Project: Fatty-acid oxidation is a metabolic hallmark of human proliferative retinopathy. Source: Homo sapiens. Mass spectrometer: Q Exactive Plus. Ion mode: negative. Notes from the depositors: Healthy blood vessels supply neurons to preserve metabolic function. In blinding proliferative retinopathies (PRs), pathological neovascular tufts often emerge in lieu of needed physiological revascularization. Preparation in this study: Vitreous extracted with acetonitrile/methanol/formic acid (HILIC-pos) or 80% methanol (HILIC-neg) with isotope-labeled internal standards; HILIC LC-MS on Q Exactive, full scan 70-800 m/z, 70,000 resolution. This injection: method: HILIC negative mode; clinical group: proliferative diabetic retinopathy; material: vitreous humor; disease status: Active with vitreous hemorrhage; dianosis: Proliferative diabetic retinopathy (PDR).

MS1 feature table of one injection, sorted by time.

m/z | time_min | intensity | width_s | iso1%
127.051 | 1.02 | 1.6e5 | 6 | -
414.255 | 1.02 | 1.5e5 | 5 | -
511.314 | 1.03 | 7.9e5 | 6 | -
220.065 | 1.03 | 1.7e5 | 11 | -
489.303 | 1.04 | 1.6e5 | 3 | 48
359.172 | 1.04 | 1.4e5 | 6 | -
90.986 | 1.05 | 1.4e6 | 4 | -
453.336 | 1.05 | 1.6e5 | 5 | -
407.281 | 1.05 | 2.4e5 | 12 | -
355.168 | 1.05 | 1.8e5 | 10 | -
202.054 | 1.05 | 1.5e5 | 7 | -
333.156 | 1.05 | 1.5e5 | 4 | -
271.086 | 1.05 | 7.3e5 | 52 | -
97.029 | 1.05 | 1.7e5 | 13 | -
309.171 | 1.05 | 1.5e5 | 12 | -
153.092 | 1.05 | 1.4e5 | 3 | -
269.103 | 1.05 | 1.4e5 | 7 | -
177.040 | 1.06 | 1.5e6 | 29 | -
527.345 | 1.06 | 6.5e5 | 6 | 28
185.082 | 1.06 | 6.0e5 | 7 | 11
514.324 | 1.06 | 5.6e5 | 7 | 32
487.306 | 1.06 | 5.2e5 | 6 | 34
87.009 | 1.06 | 5.2e5 | 20 | -
329.161 | 1.06 | 4.0e5 | 6 | -
433.297 | 1.06 | 3.8e5 | 7 | 27
511.348 | 1.06 | 3.3e5 | 5 | 31
241.108 | 1.06 | 3.1e5 | 7 | -
111.045 | 1.06 | 2.6e5 | 10 | -
192.070 | 1.06 | 2.6e5 | 11 | -
315.145 | 1.06 | 2.6e5 | 7 | -
253.108 | 1.06 | 2.2e5 | 6 | -
137.061 | 1.06 | 2.1e5 | 8 | -
373.187 | 1.06 | 1.8e5 | 7 | -
267.091 | 1.06 | 1.8e5 | 45 | -
301.130 | 1.06 | 1.7e5 | 9 | -
291.102 | 1.06 | 1.6e5 | 7 | -
151.077 | 1.06 | 1.5e5 | 4 | -
155.072 | 1.06 | 7.9e5 | 9 | -
271.166 | 1.06 | 7.7e5 | 7 | 17
255.233 | 1.06 | 6.0e5 | 87 | -
271.119 | 1.06 | 5.7e5 | 8 | 15
99.006 | 1.06 | 4.3e5 | 74 | -
385.178 | 1.06 | 3.8e5 | 10 | -
257.103 | 1.06 | 3.0e5 | 10 | 28
248.174 | 1.06 | 2.7e5 | 6 | -
345.156 | 1.06 | 2.5e5 | 8 | -
331.140 | 1.06 | 2.3e5 | 6 | -
343.177 | 1.06 | 1.8e5 | 7 | -
257.139 | 1.07 | 1.6e5 | 7 | -
143.071 | 1.07 | 1.5e5 | 7 | -
459.312 | 1.07 | 1.3e5 | 5 | -
285.101 | 1.07 | 1.4e6 | 49 | -
445.200 | 1.07 | 7.6e5 | 9 | 21
201.077 | 1.07 | 6.1e5 | 11 | 12
287.114 | 1.07 | 3.4e5 | 10 | -
416.270 | 1.07 | 3.3e5 | 8 | -
127.040 | 1.07 | 3.2e5 | 20 | -
211.065 | 1.07 | 2.7e5 | 26 | -
215.093 | 1.07 | 2.6e5 | 8 | -
239.092 | 1.07 | 2.3e5 | 7 | -
129.056 | 1.07 | 2.3e5 | 22 | -
365.110 | 1.07 | 2.3e5 | 7 | -
249.038 | 1.07 | 2.3e5 | 54 | -
159.066 | 1.07 | 1.8e5 | 8 | -
357.156 | 1.07 | 1.7e5 | 3 | -
136.040 | 1.07 | 1.6e5 | 10 | -
259.119 | 1.07 | 1.5e5 | 6 | -
201.125 | 1.07 | 1.4e5 | 6 | -
371.172 | 1.07 | 1.4e5 | 7 | -
359.208 | 1.07 | 1.4e5 | 5 | -
508.318 | 1.07 | 1.4e5 | 6 | -
211.084 | 1.08 | 1.6e6 | 10 | -
247.170 | 1.08 | 1.3e6 | 10 | -
473.218 | 1.08 | 1.2e6 | 10 | 27
253.021 | 1.08 | 1.1e6 | 55 | -
199.109 | 1.08 | 9.0e5 | 10 | 12
113.022 | 1.08 | 7.6e5 | 31 | -
194.057 | 1.08 | 4.0e5 | 12 | 19
317.161 | 1.08 | 3.7e5 | 8 | -
261.138 | 1.08 | 3.5e5 | 12 | -
158.912 | 1.08 | 3.4e5 | 62 | -
351.094 | 1.08 | 3.2e5 | 8 | -
232.979 | 1.08 | 2.9e5 | 42 | -
367.265 | 1.08 | 2.7e5 | 7 | -
195.051 | 1.08 | 2.2e5 | 11 | -
246.995 | 1.08 | 2.2e5 | 9 | -
253.075 | 1.08 | 2.1e5 | 15 | -
227.167 | 1.08 | 2.0e5 | 5 | -
259.155 | 1.08 | 1.9e5 | 7 | -
494.302 | 1.08 | 1.7e5 | 7 | -
331.177 | 1.08 | 1.7e5 | 8 | -
212.058 | 1.08 | 1.6e5 | 4 | -
313.130 | 1.08 | 1.5e5 | 7 | -
283.119 | 1.08 | 1.4e5 | 4 | -
247.041 | 1.08 | 6.9e5 | 52 | -
217.003 | 1.08 | 5.5e5 | 11 | -
273.134 | 1.08 | 2.8e5 | 10 | -
293.176 | 1.08 | 2.1e5 | 12 | -
129.019 | 1.08 | 2.0e5 | 2 | -
387.203 | 1.08 | 1.8e5 | 8 | -
195.103 | 1.08 | 1.4e5 | 7 | -
194.053 | 1.09 | 3.1e5 | 11 | -
231.088 | 1.09 | 1.5e5 | 10 | -
262.231 | 1.09 | 1.5e5 | 24 | -
100.934 | 1.09 | 9.4e5 | 4 | -
201.026 | 1.09 | 1.6e5 | 7 | -
289.129 | 1.09 | 1.5e5 | 11 | -
78.986 | 1.09 | 1.4e5 | 5 | -
130.087 | 1.09 | 1.6e5 | 10 | -
223.020 | 1.09 | 1.5e5 | 20 | -
89.025 | 1.10 | 1.5e6 | 2 | -
175.051 | 1.10 | 2.3e5 | 8 | -
90.986 | 1.10 | 1.1e6 | 1 | -
343.140 | 1.10 | 1.6e5 | 8 | -
116.072 | 1.11 | 2.0e5 | 12 | -
451.214 | 1.11 | 1.7e5 | 9 | -
275.150 | 1.11 | 4.3e5 | 11 | -
239.033 | 1.11 | 2.7e5 | 10 | -
115.004 | 1.11 | 2.4e5 | 2 | -
267.114 | 1.12 | 1.6e6 | 10 | 18
129.061 | 1.12 | 1.5e6 | 1 | -
217.108 | 1.12 | 4.3e5 | 11 | -
90.986 | 1.13 | 1.3e6 | 1 | -
119.017 | 1.14 | 6.8e5 | 4 | -
142.999 | 1.14 | 1.9e5 | 2 | -
212.058 | 1.14 | 1.6e5 | 6 | -
146.025 | 1.14 | 1.4e5 | 8 | -
101.024 | 1.14 | 6.3e5 | 3 | -
71.014 | 1.14 | 3.2e5 | 3 | -
450.176 | 1.14 | 3.1e5 | 11 | 25
175.051 | 1.15 | 2.0e5 | 5 | -
175.053 | 1.15 | 1.7e5 | 2 | -
297.135 | 1.16 | 2.0e5 | 11 | -
140.035 | 1.16 | 2.0e5 | 11 | -
155.002 | 1.17 | 4.3e5 | 12 | -
175.037 | 1.17 | 1.9e5 | 3 | -
233.103 | 1.17 | 1.5e5 | 6 | -
233.924 | 1.17 | 1.4e5 | 7 | -
83.014 | 1.17 | 5.2e5 | 3 | -
152.055 | 1.17 | 3.1e5 | 11 | -
211.073 | 1.17 | 2.5e5 | 11 | -
361.182 | 1.17 | 2.3e5 | 11 | -
149.001 | 1.17 | 4.7e5 | 7 | -
178.087 | 1.18 | 2.0e5 | 23 | -
181.010 | 1.18 | 1.7e5 | 54 | -
83.014 | 1.19 | 6.5e5 | 1 | -
115.004 | 1.20 | 7.6e5 | 4 | -
175.061 | 1.20 | 2.0e5 | 11 | -
133.014 | 1.20 | 3.1e5 | 4 | -
133.051 | 1.20 | 2.1e5 | 11 | -
112.041 | 1.20 | 1.9e5 | 12 | -
113.036 | 1.21 | 1.5e5 | 9 | -
142.999 | 1.22 | 5.1e5 | 4 | -
130.944 | 1.22 | 4.8e5 | 42 | -
110.993 | 1.22 | 3.7e5 | 6 | -
197.068 | 1.22 | 1.2e6 | 11 | 10
148.040 | 1.22 | 1.5e5 | 7 | -
154.051 | 1.22 | 1.5e5 | 10 | -
127.004 | 1.23 | 2.0e5 | 8 | -
116.929 | 1.23 | 1.4e5 | 7 | -
142.999 | 1.23 | 5.6e5 | 1 | -
149.001 | 1.23 | 3.5e5 | 3 | -
212.059 | 1.24 | 1.5e5 | 2 | -
71.014 | 1.24 | 9.9e5 | 6 | -
113.055 | 1.24 | 7.3e5 | 4 | -
115.004 | 1.24 | 9.1e5 | 3 | -
155.002 | 1.24 | 4.4e5 | 6 | -
146.966 | 1.24 | 1.8e5 | 12 | -
85.030 | 1.25 | 1.3e6 | 2 | -
166.051 | 1.25 | 2.8e5 | 16 | -
94.030 | 1.25 | 2.3e5 | 11 | -
115.921 | 1.25 | 1.6e5 | 9 | -
110.993 | 1.26 | 4.4e5 | 3 | -
149.082 | 1.26 | 1.9e5 | 9 | -
171.053 | 1.27 | 8.1e5 | 11 | -
143.035 | 1.27 | 7.2e5 | 7 | -
135.066 | 1.27 | 6.1e5 | 5 | -
453.157 | 1.27 | 3.6e5 | 10 | -
176.976 | 1.27 | 1.9e5 | 22 | -
83.014 | 1.27 | 9.3e5 | 6 | -
130.023 | 1.27 | 6.6e5 | 11 | -
233.030 | 1.27 | 4.7e5 | 12 | -
133.014 | 1.27 | 4.2e5 | 8 | -
117.019 | 1.27 | 2.6e5 | 11 | -
175.035 | 1.27 | 1.9e5 | 3 | -
204.088 | 1.27 | 1.8e5 | 4 | -
175.037 | 1.27 | 1.6e5 | 2 | -
130.064 | 1.27 | 6.6e5 | 6 | -
75.009 | 1.28 | 1.3e6 | 6 | -
141.001 | 1.28 | 1.4e5 | 2 | -
173.009 | 1.28 | 1.7e6 | 11 | 10
113.055 | 1.28 | 1.1e6 | 3 | -
115.004 | 1.28 | 9.4e5 | 5 | -
147.030 | 1.28 | 8.5e5 | 6 | -
139.026 | 1.28 | 2.7e5 | 9 | -
121.051 | 1.29 | 9.8e5 | 3 | -
147.066 | 1.29 | 1.9e5 | 16 | -
265.002 | 1.29 | 1.4e5 | 1 | -
96.020 | 1.29 | 5.4e5 | 12 | -
125.036 | 1.29 | 5.1e5 | 25 | -
